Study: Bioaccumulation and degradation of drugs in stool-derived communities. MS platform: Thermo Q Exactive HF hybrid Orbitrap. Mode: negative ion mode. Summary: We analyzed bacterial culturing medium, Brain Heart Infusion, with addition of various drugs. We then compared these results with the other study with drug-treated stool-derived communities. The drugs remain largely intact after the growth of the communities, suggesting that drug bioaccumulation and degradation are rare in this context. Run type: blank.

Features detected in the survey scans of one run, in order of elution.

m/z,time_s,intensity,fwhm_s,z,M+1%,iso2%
174.8390,133,1.4e5,2,-,-,-
199.8573,133,1.3e5,2,-,-,-
130.9566,133,1.2e5,8,-,-,-
152.8830,133,1.2e5,3,-,-,-
288.7119,133,1.2e5,2,-,-,-
220.7975,133,1.1e5,3,-,-,-
91.0185,133,1.1e5,8,-,-,-
223.8391,133,9.1e4,3,-,-,-
222.8420,133,7.9e4,4,-,-,-
63.9561,133,7.3e4,3,-,-,-
344.6734,133,7.2e4,2,-,-,-
64.4554,133,7.2e4,2,-,-,-
211.8737,133,6.9e4,2,-,-,-
132.9455,133,6.7e4,3,-,-,-
186.9573,133,6.7e4,2,-,-,-
80.9739,133,6.3e4,4,-,-,-
239.8516,133,5.9e4,2,-,-,-
108.0446,133,5.7e4,4,-,-,-
97.0285,133,4.5e4,3,-,-,-
168.8572,133,4.1e4,3,-,-,-
159.8445,134,2.6e5,2,-,-,-
148.0431,134,2.4e5,35,-,-,-
181.8369,134,2.0e5,2,-,-,-
119.9461,134,2.0e5,4,-,-,-
153.8679,134,1.8e5,2,-,-,-
96.9212,134,1.8e5,3,-,-,-
125.8721,134,1.7e5,3,-,-,-
215.8681,134,1.6e5,2,-,-,-
213.8794,134,1.5e5,4,-,-,-
199.8546,134,1.2e5,2,-,-,-
154.9275,134,1.1e5,4,-,-,-
306.7726,134,1.0e5,4,-,-,-
290.7097,134,8.5e4,2,-,-,-
228.0698,134,7.9e4,13,-,-,-
63.9551,134,7.8e4,2,-,-,-
121.9432,134,7.0e4,5,-,-,-
163.4239,134,6.4e4,3,-,-,-
160.2699,134,6.1e4,4,-,-,-
162.2561,134,5.4e4,3,-,-,-
280.9881,134,5.0e4,2,-,-,-
297.8691,134,2.0e5,4,-,-,-
164.7962,134,1.7e5,4,-,-,-
261.8924,134,1.3e5,4,-,-,-
267.8479,134,1.3e5,4,-,-,-
220.8529,134,1.1e5,7,-,-,-
298.7408,134,8.4e4,3,-,-,-
299.9190,134,8.1e4,4,-,-,-
161.4160,134,7.7e4,3,-,-,-
64.4544,134,7.3e4,2,-,-,-
301.8632,134,6.9e4,3,-,-,-
285.0005,134,6.8e4,4,-,-,-
217.8496,134,6.4e4,2,-,-,-
296.7435,134,6.0e4,3,-,-,-
218.8005,134,5.9e4,2,-,-,-
186.8647,134,5.7e4,3,-,-,-
222.7943,134,4.7e4,3,-,-,-
135.9202,134,3.8e4,3,-,-,-
265.8509,135,2.0e5,4,-,-,-
124.0396,135,1.2e5,42,-,-,-
319.8273,135,1.1e5,4,-,-,-
318.8298,135,8.5e4,3,-,-,-
333.8385,135,8.3e4,3,-,-,-
308.7696,135,7.3e4,4,-,-,-
348.6679,135,6.4e4,3,-,-,-
222.8497,135,6.4e4,10,-,-,-
184.8760,135,6.3e4,5,-,-,-
96.0082,135,5.2e4,3,-,-,-
164.8731,135,1.7e5,3,-,-,-
320.7781,135,7.9e4,3,-,-,-
189.9046,135,5.2e4,2,-,-,-
214.8797,135,2.2e5,3,-,-,-
174.8642,135,1.4e5,3,-,-,-
366.7834,135,1.0e5,2,-,-,-
168.8748,135,8.1e4,6,-,-,-
216.8766,135,7.8e4,2,-,-,-
178.9037,135,7.5e4,4,-,-,-
130.8744,135,6.8e4,9,-,-,-
322.7751,135,5.6e4,2,-,-,-
255.0261,135,5.2e4,3,-,-,-
162.9816,135,3.6e4,4,-,-,-
333.0182,135,3.5e4,5,-,-,-
230.8818,136,1.8e5,3,-,-,-
248.8871,136,1.4e5,8,-,-,-
398.7946,136,1.0e5,3,-,-,-
265.8772,136,9.4e4,3,-,-,-
375.8445,136,7.0e4,3,-,-,-
209.0039,136,6.9e4,17,-,-,-
232.8786,136,6.3e4,5,-,-,-
316.8742,136,6.0e4,2,-,-,-
226.9947,136,5.7e4,7,-,-,-
250.8839,136,5.1e4,3,-,-,-
291.0076,136,4.9e4,6,-,-,-
287.0326,136,4.8e4,3,-,-,-
271.0212,136,4.6e4,5,-,-,-
135.0099,136,4.5e4,4,-,-,-
139.0142,136,4.1e4,4,-,-,-
331.0223,136,3.9e4,4,-,-,-
212.9156,136,3.7e4,5,-,-,-
77.0035,136,3.6e4,7,-,-,-
277.1843,136,3.3e4,13,-,-,-
68.9843,136,3.3e4,13,-,-,-
283.0207,136,2.8e4,2,-,-,-
135.9702,136,1.2e5,17,-,-,-
194.9881,136,5.7e4,6,-,-,-
100.0031,136,5.3e4,9,-,-,-
175.9807,136,4.6e4,5,-,-,-
138.9868,136,4.5e4,15,-,-,-
305.0229,136,4.4e4,6,-,-,-
123.0080,136,3.3e4,12,-,-,-
177.9025,136,3.2e4,4,-,-,-
365.0241,136,3.1e4,5,-,-,-
68.0132,136,2.9e4,8,-,-,-
349.0127,136,2.7e4,6,-,-,-
248.9603,137,4.5e4,5,-,-,-
191.0132,137,4.5e4,15,-,-,-
141.0161,137,2.6e4,4,-,-,-
187.9414,137,2.1e5,4,-,-,-
517.1603,137,1.5e5,2,-,-,-
207.1073,137,1.2e5,2,-,-,-
266.0727,137,1.0e5,2,-,-,-
210.9312,137,7.6e4,4,-,-,-
304.1018,137,6.0e4,2,-,-,-
273.8911,137,5.4e4,4,-,-,-
219.0083,137,3.7e4,4,-,-,-
362.8756,137,3.4e4,3,-,-,-
369.0357,137,2.9e4,4,-,-,-
140.9819,137,2.5e4,9,-,-,-
249.0193,137,2.3e4,5,-,-,-
132.0294,137,2.2e4,2,-,-,-
251.0207,137,2.1e4,4,-,-,-
94.9941,138,2.7e5,16,-,-,-
333.9869,138,1.7e5,2,-,-,-
422.0319,138,1.5e5,3,-,-,-
208.9343,138,1.5e5,4,-,-,-
292.0754,138,1.4e5,3,-,-,-
232.9316,138,1.0e5,4,-,-,-
335.9839,138,9.4e4,2,-,-,-
353.0376,138,8.9e4,2,-,-,-
549.9572,138,8.6e4,2,-,-,-
229.9369,138,6.4e4,3,-,-,-
282.0466,138,6.0e4,2,-,-,-
412.0030,138,5.9e4,2,-,-,-
352.0492,138,5.2e4,2,-,-,-
208.9731,138,5.1e4,4,-,-,-
438.0056,138,5.0e4,2,-,-,-
139.9982,138,4.0e4,5,-,-,-
371.0346,138,3.9e4,2,-,-,-
310.0018,138,3.4e4,2,-,-,-
499.9753,138,3.1e4,2,-,-,-
112.0032,138,2.9e4,13,-,-,-
360.0629,138,2.6e4,2,-,-,-
238.9783,138,2.1e4,3,-,-,-
197.9628,138,1.4e5,6,-,-,-
159.0068,138,4.8e4,6,-,-,-
239.0146,138,4.2e4,7,-,-,-
257.0057,138,3.4e4,6,-,-,-
152.9963,138,3.2e4,11,-,-,-
284.0437,138,3.1e4,2,-,-,-
130.0602,138,2.6e4,2,-,-,-
74.0238,138,2.5e4,8,-,-,-
91.0194,138,8.8e4,10,-,-,-
90.9877,138,7.3e4,9,-,-,-
337.0295,138,3.6e4,17,-,-,-
128.0089,138,3.5e4,7,-,-,-
321.0180,138,3.4e4,16,-,-,-
175.0013,138,3.3e4,5,-,-,-
167.0902,138,2.7e4,2,-,-,-
205.0289,138,2.6e4,5,-,-,-
155.8735,138,2.5e4,9,-,-,-
157.0248,138,2.4e4,4,-,-,-
90.9986,138,2.2e4,3,-,-,-
269.0057,138,2.1e4,4,-,-,-
186.0766,138,2.0e4,3,-,-,-
160.8308,139,4.2e4,3,-,-,-
323.0135,139,4.0e4,7,-,-,-
289.0118,139,3.5e4,7,-,-,-
102.9559,139,1.0e5,2,-,-,-
342.8773,139,6.6e4,2,-,-,-
179.9022,139,4.5e4,8,-,-,-
124.8849,139,4.3e4,8,-,-,-
414.7682,139,3.8e4,7,-,-,-
265.9890,139,3.4e4,4,-,-,-
118.9300,139,2.3e4,2,-,-,-
153.0298,139,2.2e4,5,-,-,-
173.0925,139,2.2e4,3,-,-,-
116.0345,139,1.8e5,120,-,-,-
113.0079,139,1.7e5,7,-,-,-
276.0177,139,9.5e4,2,-,-,-
273.0169,139,5.3e4,8,-,-,-
207.9308,139,4.7e4,11,-,-,-
488.8076,139,3.7e4,3,-,-,-
145.9301,139,3.0e4,23,-,-,-
150.9151,139,2.4e4,6,-,-,-
353.0245,139,2.4e4,4,-,-,-
321.9037,139,2.3e4,3,-,-,-
194.0818,139,2.3e4,5,-,-,-
332.8487,139,2.2e4,2,-,-,-
173.0814,139,2.1e4,3,-,-,-
275.9059,140,3.2e4,6,-,-,-
159.8781,140,3.2e4,5,-,-,-
308.7695,140,2.9e4,2,-,-,-
143.0343,140,2.2e4,4,-,-,-
267.8479,140,2.0e4,5,-,-,-
197.8894,140,2.0e5,8,-,-,-
322.7752,140,4.1e4,5,-,-,-
388.7655,140,3.8e4,5,-,-,-
122.8933,140,3.0e4,6,-,-,-
197.8517,140,2.5e4,5,-,-,-
236.9989,140,2.5e4,10,-,-,-
145.8614,140,2.3e4,6,-,-,-
368.7809,141,5.7e4,5,-,-,-
239.0662,141,5.5e4,2,-,-,-
94.9161,141,5.4e4,8,-,-,-
174.8279,141,4.9e4,6,-,-,-
181.8993,141,3.4e4,9,-,-,-
189.9051,141,2.3e4,4,-,-,-
326.8301,141,1.2e5,7,-,-,-
332.8043,141,1.2e5,6,-,-,-
249.0953,141,7.7e4,2,-,-,-
374.8171,141,6.0e4,6,-,-,-
334.8637,141,5.7e4,7,-,-,-
316.8010,141,4.1e4,6,-,-,-
328.8115,141,4.0e4,6,-,-,-
348.8175,141,3.6e4,6,-,-,-
535.7406,141,2.7e4,4,-,-,-
329.8101,141,2.2e4,2,-,-,-
160.0609,141,2.2e4,3,-,-,-
410.7813,141,2.0e4,2,-,-,-
330.8071,141,2.7e5,7,-,-,-
92.9191,141,1.4e5,9,-,-,-
265.8773,141,9.4e4,5,-,-,-
199.8864,141,7.1e4,8,-,-,-
307.8564,141,6.8e4,8,-,-,-
242.9067,141,5.5e4,11,-,-,-
103.9194,141,4.6e4,13,-,-,-
328.8271,141,4.4e4,7,-,-,-
233.9705,141,3.7e4,7,-,-,-
492.7321,141,3.6e4,7,-,-,-
390.7627,141,2.3e4,2,-,-,-
189.8096,141,2.2e4,3,-,-,-
474.7605,141,2.1e4,4,-,-,-
366.7837,142,7.5e4,6,-,-,-
176.9974,142,7.4e4,16,-,-,-
153.8993,142,6.5e4,7,-,-,-
163.9281,142,6.0e4,8,-,-,-
380.8089,142,3.4e4,9,-,-,-
267.8743,142,3.4e4,5,-,-,-
221.0816,142,3.1e4,5,-,-,-
351.0084,142,2.5e4,3,-,-,-
243.1713,142,2.2e4,11,-,-,-
173.8676,142,2.2e4,4,-,-,-
220.9876,142,7.0e4,6,-,-,-
476.7377,142,6.6e4,5,-,-,-
92.9949,142,5.5e4,17,-,-,-
488.7657,142,4.4e4,6,-,-,-
134.9137,142,4.3e4,11,-,-,-
337.8611,142,4.0e4,9,-,-,-
144.9765,142,4.0e4,4,-,-,-
375.8158,142,3.7e4,7,-,-,-
478.7354,142,3.6e4,6,-,-,-
168.8864,142,2.9e4,6,-,-,-
335.8621,142,4.2e4,7,-,-,-
586.6909,142,3.6e4,4,-,-,-
506.7377,142,2.9e4,3,-,-,-
101.9510,142,2.4e4,3,-,-,-
394.8177,142,2.3e4,6,-,-,-
283.0211,142,2.3e4,8,-,-,-
175.0015,143,2.3e4,4,-,-,-
502.7610,143,8.6e4,6,-,-,-
240.1038,143,4.7e4,2,-,-,-
417.8050,143,4.6e4,7,-,-,-
389.8104,143,4.1e4,7,-,-,-
364.8720,143,3.9e4,7,-,-,-
409.8240,143,3.7e4,11,-,-,-
467.7874,143,3.6e4,7,-,-,-
308.8639,143,3.4e4,6,-,-,-
588.6885,143,2.5e4,3,-,-,-
191.9278,143,5.3e4,13,-,-,-
554.7535,143,3.4e4,7,-,-,-
385.8329,143,3.2e4,9,-,-,-
331.8072,143,3.2e4,6,-,-,-
385.8738,144,2.1e5,14,-,-,-
338.8405,144,9.5e4,8,-,-,-
454.8289,144,6.0e4,6,-,-,-
84.0082,144,4.8e4,12,-,-,-
262.0020,144,3.4e4,9,-,-,-
180.8944,144,2.3e4,3,-,-,-
486.7666,144,1.8e5,6,1,17,-
518.7381,144,5.9e4,5,-,-,-
484.7704,144,4.7e4,6,-,-,-
105.9350,144,2.8e4,6,-,-,-
368.8306,144,2.5e4,6,-,-,-
173.0815,144,2.4e4,3,-,-,-
456.7552,144,2.1e4,3,-,-,-
324.8345,144,2.1e4,5,-,-,-
384.8462,144,2.1e5,6,-,-,-
196.8940,144,1.2e5,11,-,-,-
87.9244,144,1.1e5,10,-,-,-
482.7895,144,8.3e4,6,-,-,-
424.7972,144,8.1e4,8,-,-,-
404.8462,144,5.4e4,11,-,-,-
342.8244,144,5.3e4,7,-,-,-
408.7849,144,4.4e4,6,-,-,-
406.8277,144,4.4e4,6,-,-,-
403.8313,144,4.0e4,5,-,-,-
309.8919,144,3.7e4,15,-,-,-
400.7915,144,3.5e4,7,-,-,-
325.1843,144,3.5e4,12,-,-,-
264.8509,144,3.4e4,8,-,-,-
488.8074,144,2.9e4,3,-,-,-
440.7945,144,2.7e4,3,-,-,-
418.8136,145,1.8e5,4,1,17,-
207.9183,145,1.8e5,11,-,-,-
358.8464,145,1.5e5,6,1,15,-
385.8448,145,1.2e5,7,-,-,-
349.8672,145,8.5e4,10,-,-,-
147.9384,145,7.6e4,7,-,-,-
367.8629,145,7.2e4,9,-,-,-
320.8863,145,6.7e4,8,-,-,-
223.0197,145,6.1e4,17,-,-,-
484.7896,145,4.1e4,7,-,-,-
311.1687,145,3.9e4,10,-,-,-
416.8173,145,3.0e4,3,-,-,-
215.0093,145,2.8e4,5,-,-,-
242.8999,145,2.5e4,8,-,-,-
144.9426,145,1.9e5,11,-,-,-
262.8538,145,9.4e4,8,-,-,-
317.8803,145,7.1e4,8,-,-,-
140.9854,145,7.1e4,6,-,-,-
188.9123,145,6.8e4,8,-,-,-
159.0293,145,6.1e4,3,-,-,-
274.8798,145,4.6e4,3,-,-,-
78.9581,145,2.6e4,6,-,-,-
332.8489,145,2.0e4,3,-,-,-
122.9747,146,6.4e4,12,-,-,-
390.8373,146,6.1e4,7,-,-,-
137.9859,146,4.6e4,7,-,-,-
125.8992,146,4.4e4,8,-,-,-
387.8700,146,3.3e4,10,-,-,-
187.9283,146,3.3e4,7,-,-,-
138.8594,146,3.1e4,13,-,-,-
271.0212,146,2.7e4,6,-,-,-
307.8964,146,7.2e4,8,-,-,-
278.9301,146,6.3e4,9,-,-,-
237.9494,146,4.7e4,4,-,-,-
281.0254,146,4.7e4,6,-,-,-
122.9891,146,4.5e4,5,-,-,-
296.9408,146,3.7e4,8,-,-,-
115.0028,146,3.0e4,3,-,-,-
140.0346,146,2.6e4,3,-,-,-
319.0385,146,2.3e4,5,-,-,-
413.1203,146,2.4e5,2,-,-,-
224.0813,146,1.9e5,2,-,-,-
210.9311,146,1.9e5,7,-,-,-
293.9926,146,1.8e5,2,-,-,-
301.0186,146,1.5e5,2,-,-,-
94.9797,146,1.4e5,16,-,-,-
281.9667,146,1.4e5,2,-,-,-
300.0290,146,1.3e5,2,-,-,-
235.9534,146,1.2e5,4,-,-,-
174.9556,146,1.1e5,12,-,-,-
123.9012,146,1.1e5,11,-,-,-
447.9548,146,8.8e4,3,-,-,-
283.9638,146,7.7e4,2,-,-,-
497.9371,146,7.5e4,2,-,-,-
252.9942,146,6.4e4,5,-,-,-
515.9425,146,5.8e4,2,-,-,-
142.9781,146,4.6e4,8,-,-,-
359.9831,146,4.5e4,2,-,-,-
168.9804,146,4.3e4,16,-,-,-
209.9339,146,4.1e4,6,-,-,-
171.0069,146,3.2e4,5,-,-,-
301.0278,146,3.1e4,2,-,-,-
171.0657,146,2.5e4,6,-,-,-
91.0061,146,2.1e4,2,-,-,-
370.0119,147,2.4e5,3,1,14,-
136.8624,147,2.2e5,13,-,-,-
215.0325,147,5.6e4,6,-,-,-
98.9060,147,5.3e4,9,-,-,-
306.0202,147,4.4e4,2,-,-,-
449.9553,147,3.3e4,2,-,-,-
86.0239,147,2.7e4,12,-,-,-
242.8726,147,2.5e4,2,-,-,-
160.0609,147,2.1e4,4,-,-,-
339.8384,147,2.1e5,3,-,-,-
267.0101,147,9.5e4,4,-,-,-
210.9689,147,9.0e4,9,-,-,-
279.8568,147,5.7e4,4,-,-,-
143.9512,147,5.7e4,4,-,-,-
189.9398,147,5.0e4,4,-,-,-
147.0656,147,4.8e4,11,-,-,-
265.0141,147,3.9e4,3,-,-,-
188.9839,147,2.7e4,6,-,-,-
285.0004,147,2.6e4,8,-,-,-
188.9411,148,1.8e5,3,-,-,-
235.0035,148,1.3e5,4,-,-,-
186.9334,148,1.1e5,3,-,-,-
265.8512,148,1.1e5,3,-,-,-
191.0192,148,9.5e4,7,-,-,-
185.9469,148,8.8e4,3,-,-,-
